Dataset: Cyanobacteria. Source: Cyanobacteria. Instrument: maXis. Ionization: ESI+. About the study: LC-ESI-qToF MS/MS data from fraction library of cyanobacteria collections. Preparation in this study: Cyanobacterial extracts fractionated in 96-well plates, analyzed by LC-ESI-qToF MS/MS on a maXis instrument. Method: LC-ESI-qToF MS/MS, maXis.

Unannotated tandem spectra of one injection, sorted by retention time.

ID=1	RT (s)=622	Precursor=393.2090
idx|m/e|Intensity
1|393.208|100
2|391.185|11
3|226.954|10
4|362.682|6
5|303.258|6
6|363.193|6
7|113.140|6
8|261.118|6
9|325.069|6
10|349.176|6
11|255.119|5
12|325.245|5
13|390.355|5
14|165.974|5
15|158.963|5
16|351.213|5
//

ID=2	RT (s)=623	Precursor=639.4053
idx|m/e|Intensity
1|639.406|100
2|226.952|20
3|569.317|15
4|158.965|15
5|283.263|13
6|637.462|11
7|224.145|9
8|318.160|9
9|150.129|9
10|194.969|8
11|347.167|8
12|261.125|8
13|353.253|8
14|396.173|7
15|172.023|7
16|595.222|7
17|608.865|7
18|635.554|7
19|248.205|7
20|603.413|7
21|205.013|7
22|491.412|7
23|111.119|7
24|253.172|7
25|211.108|6
26|430.920|6
27|505.859|6
28|606.389|6
//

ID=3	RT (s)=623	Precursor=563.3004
idx|m/e|Intensity
1|563.302|100
2|226.954|29
3|430.918|24
4|535.266|24
5|461.231|24
6|158.961|20
7|447.211|18
8|362.921|16
9|448.230|15
10|561.394|15
11|520.283|14
12|508.266|14
13|561.262|13
14|434.262|12
15|453.913|12
16|427.292|11
17|507.266|11
18|283.174|11
19|434.198|11
20|435.258|11
21|337.194|10
22|397.275|10
23|561.558|10
24|515.308|10
25|427.226|9
26|529.821|9
27|433.197|9
28|408.227|9
//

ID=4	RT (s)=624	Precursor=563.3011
idx|m/e|Intensity
1|563.300|100
2|561.396|13
3|226.950|13
4|536.270|10
5|462.236|9
6|362.929|9
7|433.197|8
8|158.961|8
9|435.250|7
10|430.917|7
11|434.257|7
12|535.275|7
13|488.425|7
14|461.234|7
15|536.309|6
16|447.211|5
17|481.260|5
18|433.245|5
19|288.940|5
20|393.322|5
21|547.356|4
22|517.247|4
23|394.215|4
24|529.310|4
25|544.977|4
26|224.160|4
27|348.355|4
28|450.240|4
//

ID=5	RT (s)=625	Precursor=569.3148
idx|m/e|Intensity
1|569.316|100
2|226.952|36
3|362.928|28
4|158.966|22
5|430.910|21
6|294.940|13
7|567.335|13
8|510.769|12
9|566.635|11
10|535.232|10
11|532.376|10
12|162.052|10
13|566.577|9
14|336.928|9
15|499.901|8
16|240.268|8
17|266.299|8
18|467.325|8
19|527.346|8
20|315.185|8
21|461.257|8
22|469.923|8
23|298.240|7
24|215.059|7
25|203.066|7
26|549.619|7
27|566.464|7
28|567.271|7
//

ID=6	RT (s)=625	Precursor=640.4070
idx|m/e|Intensity
1|638.498|100
2|640.410|48
3|226.952|31
4|638.780|27
5|315.190|24
6|413.257|19
7|546.159|18
8|163.108|17
9|553.295|16
10|567.310|16
11|304.243|15
12|308.899|15
13|493.775|15
14|579.249|15
15|301.135|15
16|570.330|15
17|590.720|15
18|620.675|15
19|223.065|15
20|483.459|15
21|637.513|15
22|158.968|14
23|367.043|14
24|376.151|14
25|347.164|14
26|419.283|13
27|430.916|13
28|546.590|13
//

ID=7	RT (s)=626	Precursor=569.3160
idx|m/e|Intensity
1|569.312|100
2|226.950|34
3|362.926|24
4|430.909|19
5|441.293|18
6|550.715|15
7|294.938|13
8|507.310|12
9|566.359|11
10|363.928|11
11|158.964|10
12|184.065|9
13|504.924|9
14|283.324|9
15|464.206|9
16|159.963|9
17|533.367|8
18|566.487|8
19|261.906|8
20|265.960|8
21|566.890|8
22|162.993|8
23|317.198|8
24|447.187|8
25|566.611|8
26|437.260|8
27|495.563|8
28|520.573|7
//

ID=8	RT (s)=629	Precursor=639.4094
idx|m/e|Intensity
1|639.402|100
2|226.951|19
3|569.313|18
4|283.259|11
5|503.315|11
6|333.948|11
7|635.899|10
8|368.076|10
9|301.199|10
10|283.284|10
11|430.902|10
12|637.349|10
13|559.276|9
14|570.335|9
15|270.979|9
16|431.952|9
17|228.958|9
18|377.216|9
19|401.942|8
20|145.961|8
21|265.958|8
22|285.822|8
23|635.462|8
24|158.968|8
25|374.191|8
26|409.196|8
27|436.980|8
28|520.579|8
//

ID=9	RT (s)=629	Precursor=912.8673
idx|m/e|Intensity
1|494.564|100
2|495.565|38
3|496.570|24
4|226.951|11
5|380.897|5
6|543.727|5
7|265.964|4
8|430.915|4
9|363.945|4
10|480.563|4
11|437.184|4
12|674.516|4
13|566.439|4
14|840.861|4
15|268.955|4
16|411.837|4
17|332.311|4
18|441.297|4
19|537.253|4
20|446.884|4
21|777.149|4
22|300.898|3
23|910.665|3
24|243.946|3
25|362.958|3
26|388.289|3
27|401.937|3
28|427.065|3
//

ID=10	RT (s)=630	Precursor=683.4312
idx|m/e|Intensity
1|683.430|100
2|226.952|19
3|613.341|14
4|521.588|11
5|550.739|11
6|430.928|9
7|183.000|9
8|227.951|9
9|635.257|9
10|199.092|8
11|679.483|8
12|444.863|8
13|618.747|8
14|388.855|8
15|401.978|8
16|544.976|8
17|681.387|7
18|208.956|7
19|359.026|7
20|680.375|7
21|90.975|7
22|239.956|7
23|295.109|7
24|611.535|7
25|446.880|7
26|192.070|7
27|327.932|7
28|393.172|7
//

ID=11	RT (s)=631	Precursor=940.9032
idx|m/e|Intensity
1|522.595|100
2|226.953|40
3|523.598|25
4|265.962|15
5|673.901|11
6|771.872|9
7|649.467|9
8|431.913|9
9|605.884|8
10|621.260|8
11|352.819|8
12|184.889|8
13|808.163|8
14|288.923|8
15|690.468|8
16|331.919|8
17|524.638|8
18|850.603|8
19|216.919|7
20|339.324|7
21|469.937|7
22|607.256|7
23|732.670|7
24|178.992|7
25|460.872|7
26|525.599|7
27|362.928|7
28|227.897|7
//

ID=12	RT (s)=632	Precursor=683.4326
idx|m/e|Intensity
1|683.431|100
2|226.949|27
3|420.694|9
4|681.423|9
5|164.920|9
6|345.845|9
7|679.446|9
8|309.088|8
9|218.905|8
10|527.853|8
11|618.367|8
12|198.144|7
13|615.342|7
14|129.988|7
15|346.797|7
16|333.194|7
17|380.250|7
18|477.922|7
19|681.609|7
20|372.977|7
21|566.408|7
22|441.300|7
23|481.269|7
24|680.520|7
25|599.304|7
26|680.418|7
27|199.165|6
28|311.289|6
//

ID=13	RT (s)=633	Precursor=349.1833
idx|m/e|Intensity
1|349.185|100
2|341.662|9
3|158.969|7
4|347.174|7
5|316.785|6
6|347.249|6
7|318.164|5
8|203.140|5
9|239.871|5
10|326.950|4
//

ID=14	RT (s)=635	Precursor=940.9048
idx|m/e|Intensity
1|522.601|100
2|523.604|28
3|524.602|23
4|226.955|18
5|158.961|11
6|265.961|11
7|520.587|11
8|673.885|10
9|495.579|9
10|416.965|8
11|915.651|7
12|456.854|7
13|362.929|7
14|518.482|6
15|270.307|6
16|430.992|6
17|441.311|6
18|600.666|6
19|430.856|6
20|430.932|6
21|442.297|6
22|641.421|6
23|854.298|6
24|938.013|6
25|184.909|6
26|313.034|6
27|377.095|6
28|664.812|6
//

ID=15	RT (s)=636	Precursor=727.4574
idx|m/e|Intensity
1|727.457|100
2|226.952|31
3|524.821|15
4|441.287|13
5|725.444|13
6|685.429|12
7|647.417|11
8|685.483|11
9|686.437|11
10|158.965|10
11|184.904|10
12|594.928|10
13|725.482|10
14|250.875|10
15|529.030|9
16|571.265|9
17|402.742|9
18|228.957|9
19|383.276|8
20|442.283|8
21|537.422|8
22|346.787|8
23|129.090|8
24|399.215|8
25|505.373|8
26|311.216|8
27|453.881|8
28|724.528|8
//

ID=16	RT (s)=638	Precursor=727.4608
idx|m/e|Intensity
1|727.459|100
2|226.949|12
3|723.515|10
4|685.436|9
5|347.216|8
6|595.364|8
7|378.915|8
8|309.130|7
9|230.117|7
10|659.372|7
11|592.811|7
12|200.953|7
13|252.875|7
14|641.363|7
15|108.081|7
16|309.239|7
17|503.302|6
18|517.275|6
19|186.892|6
20|494.556|6
21|458.018|6
22|217.095|6
23|229.945|6
24|260.023|6
25|330.963|6
26|179.178|6
27|352.891|6
28|657.347|6
//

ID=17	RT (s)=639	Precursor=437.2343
idx|m/e|Intensity
1|437.236|100
2|372.765|7
3|434.267|7
4|435.281|6
5|184.890|6
6|312.357|5
7|341.230|5
8|435.194|5
9|171.062|5
10|231.081|5
11|406.231|5
12|133.084|5
13|387.005|5
14|252.877|5
15|435.228|5
16|209.129|5
17|433.171|5
18|416.013|4
19|214.254|4
20|320.859|4
//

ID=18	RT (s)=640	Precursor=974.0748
idx|m/e|Intensity
1|494.565|100
2|226.952|45
3|495.572|22
4|362.925|21
5|265.964|14
6|496.572|8
7|709.186|7
8|770.860|7
9|737.101|7
10|498.895|7
11|359.881|7
12|702.849|7
13|345.227|6
14|776.408|6
15|839.346|6
16|227.951|6
17|540.799|6
18|971.867|6
19|484.864|6
20|169.097|6
21|267.043|6
22|522.614|6
23|498.941|6
24|907.721|6
25|310.790|5
26|498.510|5
27|627.562|5
28|673.859|5
//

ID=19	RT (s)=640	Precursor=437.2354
idx|m/e|Intensity
1|437.239|100
2|214.256|10
3|184.889|9
4|320.864|9
5|284.294|8
6|217.761|7
7|266.966|7
8|434.237|6
9|267.148|6
10|209.112|5
11|243.301|5
12|107.086|5
13|244.847|5
14|264.937|5
15|435.295|5
16|232.982|4
17|435.184|4
18|218.170|4
19|364.383|4
20|397.701|4
21|417.435|4
22|291.803|4
23|226.954|3
//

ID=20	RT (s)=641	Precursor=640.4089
idx|m/e|Intensity
1|640.415|100
2|638.486|31
3|316.228|19
4|334.813|19
5|315.195|18
6|106.948|18
7|122.100|17
8|142.943|17
9|226.949|15
10|325.322|15
11|490.817|15
12|594.923|15
13|606.405|15
14|197.976|15
15|567.465|15
16|227.132|15
17|367.104|15
18|427.289|15
19|569.306|15
20|283.254|14
21|555.482|14
22|559.199|14
23|637.906|14
24|530.986|14
25|473.196|14
26|259.119|13
27|375.214|13
28|637.403|13
//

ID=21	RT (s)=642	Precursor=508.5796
idx|m/e|Intensity
1|508.582|100
2|441.299|31
3|254.282|13
4|492.541|11
5|506.563|10
6|226.953|9
7|327.204|9
8|505.259|8
9|240.262|8
10|265.958|7
11|86.094|7
12|230.123|7
13|271.324|7
14|422.222|7
15|441.365|7
16|442.299|7
17|129.987|7
18|316.185|7
19|441.749|7
20|471.793|7
21|141.047|7
22|306.899|7
23|443.308|7
24|435.229|6
25|438.242|6
26|456.239|6
27|381.191|6
28|408.754|6
//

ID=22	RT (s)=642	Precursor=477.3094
idx|m/e|Intensity
1|475.292|100
2|475.349|61
3|474.315|60
4|228.233|53
5|256.261|45
6|326.344|45
7|320.870|44
8|477.304|42
9|270.980|39
10|391.449|35
11|401.064|32
12|411.450|30
13|306.127|29
14|306.899|28
15|441.308|28
16|358.852|27
17|475.235|27
18|337.150|26
19|283.258|25
20|460.304|25
21|475.442|21
22|459.280|18
//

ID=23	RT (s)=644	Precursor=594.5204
idx|m/e|Intensity
1|592.497|100
2|594.517|99
3|173.076|73
4|362.927|65
5|252.875|54
6|320.865|54
7|184.889|49
8|456.835|49
9|592.659|49
10|525.288|46
11|526.313|41
12|576.484|39
13|551.594|38
14|186.887|37
15|189.052|37
16|458.837|36
17|527.547|36
18|208.131|35
19|437.227|35
20|171.056|33
21|366.909|32
22|281.298|31
23|306.215|31
24|460.868|31
25|576.618|31
26|174.084|31
27|564.349|31
28|339.809|30
//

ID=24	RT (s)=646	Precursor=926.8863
idx|m/e|Intensity
1|494.565|100
2|495.570|31
3|496.569|20
4|226.953|17
5|442.303|13
6|510.568|12
7|924.577|12
8|840.911|9
9|531.317|9
10|468.829|8
11|158.964|8
12|347.243|8
13|441.300|8
14|596.774|8
15|714.747|8
16|508.595|7
17|494.245|7
18|320.866|7
19|728.781|7
20|430.923|7
21|702.857|7
22|379.986|6
23|495.480|6
24|276.937|6
25|509.291|6
26|823.783|6
27|388.879|6
28|294.938|6
//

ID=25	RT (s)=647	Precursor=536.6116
idx|m/e|Intensity
1|536.613|100
2|129.992|24
3|534.256|20
4|265.965|20
5|226.952|15
6|492.557|14
7|455.319|13
8|401.943|12
9|534.860|12
10|502.893|11
11|122.094|11
12|177.862|11
13|225.061|10
14|534.601|10
15|230.108|10
16|232.120|9
17|140.040|9
18|458.271|9
19|306.309|9
20|288.143|9
21|336.833|8
22|534.307|8
23|221.973|8
24|496.300|8
25|299.169|7
26|471.137|7
27|533.457|7
28|285.329|7
//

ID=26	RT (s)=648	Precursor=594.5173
idx|m/e|Intensity
1|525.285|100
2|594.519|94
3|184.891|63
4|226.954|60
5|591.443|54
6|592.492|50
7|158.964|43
8|303.113|38
9|457.845|38
10|197.988|37
11|226.997|36
12|164.918|35
13|388.838|34
14|142.059|33
15|362.925|33
16|184.220|33
17|455.319|32
18|592.368|32
19|182.896|31
20|225.094|31
21|252.872|30
22|509.291|30
23|520.273|30
24|537.256|30
25|173.081|29
26|318.246|29
27|389.092|29
28|592.731|29
//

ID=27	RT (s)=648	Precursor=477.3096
idx|m/e|Intensity
1|256.263|100
2|149.025|51
3|228.230|48
4|459.281|48
5|433.347|45
6|284.293|37
7|294.318|30
8|228.262|30
9|408.120|29
10|475.409|29
11|441.764|28
12|282.894|27
13|388.852|27
14|413.266|27
15|200.956|26
16|200.979|26
17|381.214|26
18|121.010|25
19|188.070|25
20|475.295|25
21|304.963|24
22|474.266|24
23|243.951|23
24|311.125|22
25|265.959|22
26|293.179|22
27|474.305|22
28|222.029|21
//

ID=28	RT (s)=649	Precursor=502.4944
idx|m/e|Intensity
1|502.495|100
2|388.856|17
3|184.888|14
4|265.099|12
5|320.859|9
6|389.848|9
7|437.240|8
8|363.930|7
9|243.167|6
10|332.874|6
11|365.154|6
12|226.956|6
13|430.965|6
14|252.874|6
15|459.216|6
16|500.373|6
17|255.225|6
18|322.859|6
19|362.930|6
20|500.271|6
21|253.881|6
22|347.160|6
23|434.891|6
24|499.293|5
25|227.906|5
26|334.081|5
27|290.136|5
28|359.188|5
//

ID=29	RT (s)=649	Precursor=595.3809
idx|m/e|Intensity
1|595.381|100
2|525.280|20
3|455.320|19
4|181.048|14
5|592.647|13
6|362.925|12
7|429.236|12
8|593.481|11
9|158.019|11
10|311.289|10
11|151.035|10
12|312.333|10
13|399.253|10
14|433.228|10
15|415.262|9
16|457.333|9
17|323.797|9
18|425.278|9
19|282.281|9
20|314.934|9
21|340.345|9
22|389.853|9
23|461.043|9
24|527.277|9
25|142.056|9
26|215.091|9
27|460.996|9
28|413.253|9
//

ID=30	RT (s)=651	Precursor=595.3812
idx|m/e|Intensity
1|595.380|100
2|525.286|17
3|226.954|16
4|252.874|14
5|593.433|10
6|456.841|10
7|430.910|9
8|294.944|8
9|592.383|8
10|134.016|8
11|200.950|7
12|283.317|7
13|355.108|7
14|359.125|7
15|388.849|7
16|454.384|7
17|548.291|7
18|95.046|7
19|455.238|7
20|458.940|7
21|227.958|7
22|320.859|7
23|441.303|7
24|456.317|7
25|158.963|7
26|439.157|6
27|547.269|6
28|592.289|6
//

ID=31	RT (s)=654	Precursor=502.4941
idx|m/e|Intensity
1|502.499|100
2|226.951|19
3|232.982|10
4|184.888|9
5|320.869|9
6|500.520|8
7|388.856|6
8|434.232|6
9|158.970|6
10|438.240|6
11|284.808|6
12|322.881|6
13|321.149|5
14|182.081|5
15|463.183|5
16|254.879|5
17|457.290|5
18|129.996|5
19|454.840|5
20|456.840|5
21|355.232|5
22|437.145|5
23|459.426|5
24|458.944|5
25|475.254|4
26|133.981|4
27|185.887|4
28|340.312|4
//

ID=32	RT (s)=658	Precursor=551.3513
idx|m/e|Intensity
1|551.355|100
2|481.262|9
3|482.262|8
4|549.339|8
5|492.555|7
6|548.577|7
7|423.222|7
8|240.275|6
9|549.306|6
10|232.127|6
11|549.324|6
12|548.356|6
13|171.061|6
14|264.277|6
15|465.260|5
16|503.238|5
17|417.241|5
18|493.550|5
19|119.953|5
20|197.974|5
21|549.234|5
22|222.225|5
23|348.996|5
24|399.462|5
25|464.535|5
26|466.239|5
27|350.958|5
28|418.108|5
//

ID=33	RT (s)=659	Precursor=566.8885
idx|m/e|Intensity
1|362.927|100
2|226.953|86
3|430.917|81
4|565.362|39
5|265.964|28
6|158.965|25
7|294.940|19
8|136.116|14
9|431.924|13
10|563.367|13
11|133.085|11
12|563.868|10
13|265.174|10
14|564.372|9
15|533.310|9
16|564.525|9
17|328.207|9
18|533.361|9
19|365.029|9
20|301.114|9
21|399.282|9
22|565.326|9
23|223.946|8
24|477.275|8
25|353.225|8
26|479.251|8
27|270.313|8
28|481.279|8
//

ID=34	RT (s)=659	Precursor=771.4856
idx|m/e|Intensity
1|771.485|100
2|226.951|43
3|430.917|21
4|566.890|19
5|158.963|12
6|769.568|12
7|498.898|10
8|287.951|9
9|362.932|9
10|163.001|9
11|431.903|8
12|456.862|8
13|122.096|8
14|292.974|8
15|401.935|8
16|540.879|8
17|236.988|8
18|557.426|7
19|743.547|7
20|310.318|7
21|632.819|7
22|294.939|7
23|509.269|7
24|768.517|7
25|252.875|7
26|337.192|7
27|769.494|7
28|403.277|6
//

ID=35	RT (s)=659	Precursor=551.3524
idx|m/e|Intensity
1|551.356|100
2|481.268|16
3|188.108|12
4|548.576|11
5|289.693|9
6|481.309|9
7|214.153|9
8|200.099|9
9|265.966|8
10|271.315|8
11|107.972|8
12|222.905|8
13|282.345|8
14|284.909|7
15|512.544|7
16|549.453|7
17|158.968|7
18|271.164|7
19|548.343|7
20|464.170|7
21|307.188|7
22|115.965|6
23|199.095|6
24|233.001|6
25|343.289|6
26|505.266|6
27|122.096|6
28|133.091|6
//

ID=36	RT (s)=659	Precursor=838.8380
idx|m/e|Intensity
1|226.951|100
2|566.889|27
3|702.863|25
4|430.917|22
5|634.872|21
6|771.484|16
7|362.929|12
8|158.965|11
9|498.896|10
10|744.524|9
11|793.916|8
12|299.173|8
13|197.979|8
14|494.580|8
15|427.919|8
16|573.074|7
17|267.975|7
18|256.977|7
19|603.698|7
20|163.996|7
21|489.329|7
22|447.151|7
23|419.357|7
24|772.926|7
25|836.819|7
26|320.874|6
27|584.257|6
28|605.553|6
//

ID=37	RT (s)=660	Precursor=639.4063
idx|m/e|Intensity
1|639.408|100
2|226.953|16
3|283.262|9
4|311.306|8
5|129.989|8
6|637.394|8
7|569.320|7
8|637.315|7
9|156.086|7
10|566.878|7
11|283.024|6
12|553.310|6
13|334.227|6
14|505.024|6
15|551.245|6
16|580.300|6
17|575.998|6
18|554.291|6
19|570.356|6
20|605.891|6
21|251.008|6
22|515.345|6
23|150.129|6
24|179.184|6
25|637.459|6
26|362.923|5
27|636.425|5
28|636.544|5
//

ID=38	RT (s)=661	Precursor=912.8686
idx|m/e|Intensity
1|494.567|100
2|495.567|44
3|226.954|16
4|496.572|8
5|480.550|7
6|401.933|6
7|265.963|6
8|430.911|5
9|909.550|5
10|393.197|4
11|583.276|4
12|134.023|4
13|362.924|4
14|802.958|4
15|271.115|4
16|299.086|4
17|378.370|4
18|540.800|4
19|243.103|4
20|330.215|4
21|403.941|4
22|478.915|4
23|628.248|4
24|639.244|4
25|327.879|4
26|508.573|4
27|430.851|4
28|752.981|4
//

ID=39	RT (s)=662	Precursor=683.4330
idx|m/e|Intensity
1|683.435|100
2|681.413|11
3|226.946|11
4|681.583|10
5|614.331|8
6|378.374|7
7|494.563|7
8|481.252|7
9|117.093|6
10|681.454|6
11|681.544|6
12|385.230|6
13|407.955|6
14|464.302|6
15|431.089|6
16|457.249|6
17|680.492|6
18|184.891|5
19|173.080|5
20|259.164|5
21|315.171|5
22|288.187|5
23|679.957|5
24|158.969|5
25|282.820|5
26|312.295|5
27|520.580|5
28|679.486|5
//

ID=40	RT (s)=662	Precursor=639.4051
idx|m/e|Intensity
1|639.409|100
2|569.310|15
3|571.445|13
4|226.951|12
5|636.499|11
6|637.223|9
7|320.857|8
8|111.046|8
9|570.318|8
10|576.395|8
11|606.910|7
12|265.969|7
13|513.271|7
14|496.877|7
15|520.595|7
16|619.502|7
17|636.861|7
18|507.801|7
19|351.965|6
20|637.343|6
21|283.285|6
22|270.958|6
23|637.299|6
24|315.168|6
25|531.221|6
26|150.136|6
27|432.857|6
28|362.967|6
//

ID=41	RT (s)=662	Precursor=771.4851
idx|m/e|Intensity
1|771.486|100
2|226.954|57
3|498.904|38
4|566.889|35
5|158.966|31
6|430.915|27
7|362.926|22
8|494.566|17
9|495.573|13
10|567.903|13
11|301.001|12
12|735.472|12
13|634.874|11
14|769.841|11
15|170.994|11
16|767.347|11
17|768.506|11
18|703.105|10
19|176.940|10
20|611.370|10
21|701.455|9
22|105.077|9
23|537.847|9
24|514.307|9
25|501.907|9
26|703.596|9
27|538.327|8
28|724.877|8
//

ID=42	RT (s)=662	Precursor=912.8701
idx|m/e|Intensity
1|494.567|100
2|495.568|48
3|496.570|16
4|442.880|9
5|226.951|9
6|133.896|7
7|362.923|6
8|454.075|6
9|480.549|6
10|909.588|6
11|749.485|6
12|502.233|5
13|166.976|5
14|228.955|5
15|307.177|5
16|443.950|5
17|456.828|5
18|585.244|5
19|704.499|5
20|333.954|5
21|347.194|5
22|508.571|5
23|628.276|5
24|430.903|5
25|490.399|5
26|520.132|5
27|374.813|4
28|158.965|4
//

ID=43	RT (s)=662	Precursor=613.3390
idx|m/e|Intensity
1|613.338|100
2|158.962|16
3|611.195|13
4|611.325|13
5|324.292|12
6|357.059|12
7|420.173|12
8|474.981|11
9|375.299|9
10|301.169|9
11|589.900|9
12|222.970|9
13|243.945|9
14|415.044|9
15|474.938|9
16|483.210|9
17|527.233|9
18|559.373|9
19|281.055|9
20|345.905|9
21|122.100|8
22|435.989|8
23|468.260|8
24|205.048|8
25|136.112|8
26|145.969|8
27|239.095|8
28|609.418|8
//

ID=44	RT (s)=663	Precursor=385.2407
idx|m/e|Intensity
1|342.221|100
2|344.221|65
3|343.223|29
4|317.211|25
5|315.211|21
6|189.070|19
7|345.224|16
8|383.243|12
9|245.132|12
10|118.972|12
11|261.158|11
12|342.264|11
13|313.197|11
14|191.079|11
15|286.180|11
16|383.277|11
17|259.149|10
18|121.014|10
19|200.057|9
20|316.211|9
21|318.218|9
22|245.196|9
23|289.130|9
24|133.961|9
25|215.053|9
26|383.396|9
27|173.038|9
28|315.811|9
//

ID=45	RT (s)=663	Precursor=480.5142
idx|m/e|Intensity
1|480.515|100
2|441.304|14
3|256.258|11
4|228.234|8
5|257.259|7
6|133.098|7
7|477.312|7
8|226.943|6
9|442.297|6
10|391.194|6
11|252.229|6
12|478.276|5
13|442.321|5
14|166.092|5
15|366.326|5
16|332.184|5
17|478.715|5
18|402.740|5
19|349.735|5
20|443.487|5
21|421.409|5
22|350.971|4
23|477.221|4
24|270.207|4
25|289.164|4
26|344.181|4
27|183.097|4
28|300.723|4
//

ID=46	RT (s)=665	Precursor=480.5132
idx|m/e|Intensity
1|480.512|100
2|441.295|51
3|256.264|19
4|228.226|14
5|257.260|12
6|442.304|12
7|149.021|9
8|376.351|9
9|320.863|8
10|462.904|8
11|478.434|8
12|301.133|8
13|415.314|8
14|226.952|8
15|477.250|8
16|423.032|8
17|478.791|8
18|284.291|7
19|337.161|7
20|295.927|7
21|441.410|7
22|412.731|7
23|441.336|7
24|478.320|7
25|130.123|7
26|254.284|7
27|141.047|7
28|476.851|7
//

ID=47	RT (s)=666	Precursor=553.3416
idx|m/e|Intensity
1|497.277|100
2|551.349|38
3|498.281|26
4|550.634|13
5|441.215|11
6|550.590|8
7|499.279|7
8|538.302|6
9|551.614|6
10|291.112|5
11|515.439|5
12|459.224|5
13|485.272|5
14|378.083|4
15|254.292|4
16|273.176|4
17|270.313|4
18|349.180|4
19|271.177|4
20|218.072|3
21|242.293|3
22|346.871|3
23|517.818|3
24|551.831|3
25|122.096|3
26|420.245|3
27|450.497|3
28|488.271|3
//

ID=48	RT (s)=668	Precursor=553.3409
idx|m/e|Intensity
1|551.496|100
2|497.409|71
3|498.413|25
4|550.768|18
5|551.767|15
6|199.142|12
7|303.228|10
8|465.364|9
9|210.173|8
10|266.037|7
11|304.352|7
12|469.318|7
13|181.121|7
14|441.344|7
15|157.115|7
16|227.184|7
17|482.400|7
18|283.022|6
19|292.231|6
20|493.676|6
21|363.010|6
22|453.351|6
23|509.528|6
24|107.115|6
25|262.961|6
26|385.254|6
27|521.723|6
28|509.695|6
//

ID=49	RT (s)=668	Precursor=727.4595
idx|m/e|Intensity
1|725.629|100
2|227.009|71
3|592.959|67
4|456.948|65
5|317.188|53
6|431.816|44
7|157.125|42
8|321.959|41
9|145.044|39
10|198.024|39
11|436.374|39
12|724.702|39
13|320.950|38
14|591.002|38
15|217.024|36
16|231.086|36
17|310.362|36
18|437.264|35
19|380.009|35
20|214.172|34
21|476.018|34
22|499.487|34
23|420.994|33
24|660.961|32
25|677.034|32
26|417.334|32
27|686.613|32
28|712.611|32
//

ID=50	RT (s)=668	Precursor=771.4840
idx|m/e|Intensity
1|227.009|100
2|363.017|49
3|122.128|49
4|499.031|47
5|159.006|45
6|431.018|30
7|635.039|25
8|567.025|25
9|769.838|17
10|636.039|16
11|123.132|12
12|228.016|12
13|753.003|12
14|282.166|12
15|769.357|12
16|252.205|11
17|590.915|11
18|261.172|11
19|402.069|11
20|768.226|11
21|702.318|10
22|273.296|10
23|528.002|10
24|652.057|10
25|160.012|10
26|184.937|10
27|268.982|9
28|295.016|9
//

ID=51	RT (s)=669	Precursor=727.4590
idx|m/e|Intensity
1|227.073|100
2|657.735|96
3|657.693|85
4|661.894|85
5|685.788|75
6|685.857|73
7|159.048|71
8|561.167|68
9|353.072|64
10|305.129|63
11|563.154|63
12|253.197|61
13|506.814|61
14|718.604|60
15|400.474|59
16|431.132|59
17|523.177|59
18|457.067|56
19|175.218|55
20|217.033|55
21|371.348|55
22|687.784|55
23|589.244|53
24|308.372|52
25|453.133|52
26|526.108|52
27|555.626|52
28|591.140|52
//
